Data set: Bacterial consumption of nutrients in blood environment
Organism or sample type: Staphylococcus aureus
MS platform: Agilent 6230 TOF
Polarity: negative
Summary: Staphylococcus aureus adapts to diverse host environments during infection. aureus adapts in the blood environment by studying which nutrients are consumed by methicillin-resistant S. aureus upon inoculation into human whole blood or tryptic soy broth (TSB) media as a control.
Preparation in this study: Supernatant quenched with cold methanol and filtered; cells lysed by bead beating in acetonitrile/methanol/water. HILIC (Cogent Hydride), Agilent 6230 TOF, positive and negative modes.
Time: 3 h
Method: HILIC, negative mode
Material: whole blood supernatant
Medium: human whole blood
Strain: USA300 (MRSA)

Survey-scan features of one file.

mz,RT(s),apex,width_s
287.049,304,1.2e5,10
195.025,304,9.7e4,9
246.021,304,8.2e4,9
266.078,304,3.8e4,10
132.029,305,2.3e6,10
265.067,305,4.2e4,8
88.040,306,5.8e4,10
425.177,306,5.8e4,12
301.065,307,1.2e5,8
279.089,308,5.1e4,6
355.135,310,1.3e5,15
328.116,310,8.3e4,19
406.135,310,6.9e4,17
292.138,311,7.0e4,12
146.045,312,5.4e6,8
439.193,312,1.6e5,7
337.062,312,1.2e5,8
528.079,312,5.6e4,7
128.034,312,5.0e4,8
280.101,312,4.0e4,16
209.040,313,6.2e5,9
293.101,313,3.6e5,6
315.080,313,3.4e5,8
191.019,313,1.3e5,14
245.971,313,1.1e5,8
102.055,313,9.1e4,9
506.097,313,8.2e4,7
458.220,313,6.6e4,7
472.236,313,6.4e4,7
318.110,313,5.0e4,10
322.006,313,4.2e4,8
392.163,314,6.3e4,4
260.038,315,5.1e5,9
275.088,315,1.4e5,5
231.097,315,1.2e5,6
308.108,315,1.1e5,5
281.091,315,9.6e4,5
279.096,315,7.1e4,6
245.113,316,5.1e5,5
259.129,316,2.3e5,6
247.093,316,1.7e5,4
359.106,316,1.3e5,7
523.230,316,4.2e4,5
373.124,316,4.0e4,4
132.867,317,2.6e5,7
136.862,317,9.8e4,7
208.972,317,7.1e4,6
251.028,317,4.1e4,4
118.050,318,8.6e5,5
134.864,318,2.9e5,8
425.239,318,9.6e4,9
197.962,318,9.6e4,5
409.244,318,6.6e4,6
222.954,318,5.5e4,5
374.206,318,5.4e4,4
813.471,318,5.4e4,9
649.512,318,5.3e4,11
545.281,318,5.2e4,10
142.981,319,5.2e5,6
226.044,319,3.5e5,5
104.035,319,2.6e5,4
254.025,319,2.0e5,3
186.037,319,1.8e5,4
159.075,319,1.1e5,5
240.009,319,7.6e4,4
112.042,319,7.3e4,7
173.091,319,6.1e4,4
204.965,319,5.7e4,5
145.055,319,5.3e4,5
437.275,319,5.1e4,5
314.170,319,5.0e4,5
187.105,319,5.0e4,5
570.328,319,4.3e4,5
72.009,319,3.8e4,4
505.331,320,1.6e5,14
172.022,320,1.1e5,4
237.087,320,7.9e4,8
129.975,320,7.0e4,5
116.071,320,6.3e4,5
482.297,320,4.9e4,5
745.483,320,4.4e4,14
560.275,320,4.0e4,5
184.060,320,3.9e4,6
180.971,321,4.3e5,117
459.325,321,1.4e5,73
223.043,321,8.3e4,7
155.056,321,4.7e4,5
119.035,322,1.7e5,8
132.922,326,5.7e4,77
588.896,330,1.6e5,91
860.845,334,6.9e4,83
724.871,336,1.1e5,87
792.858,336,9.3e4,85
656.883,337,1.4e5,89
452.921,337,1.3e5,102
928.833,337,5.4e4,83
996.820,342,4.3e4,81
723.501,386,1.2e5,17
791.488,387,6.5e4,17
384.933,390,1.8e5,156
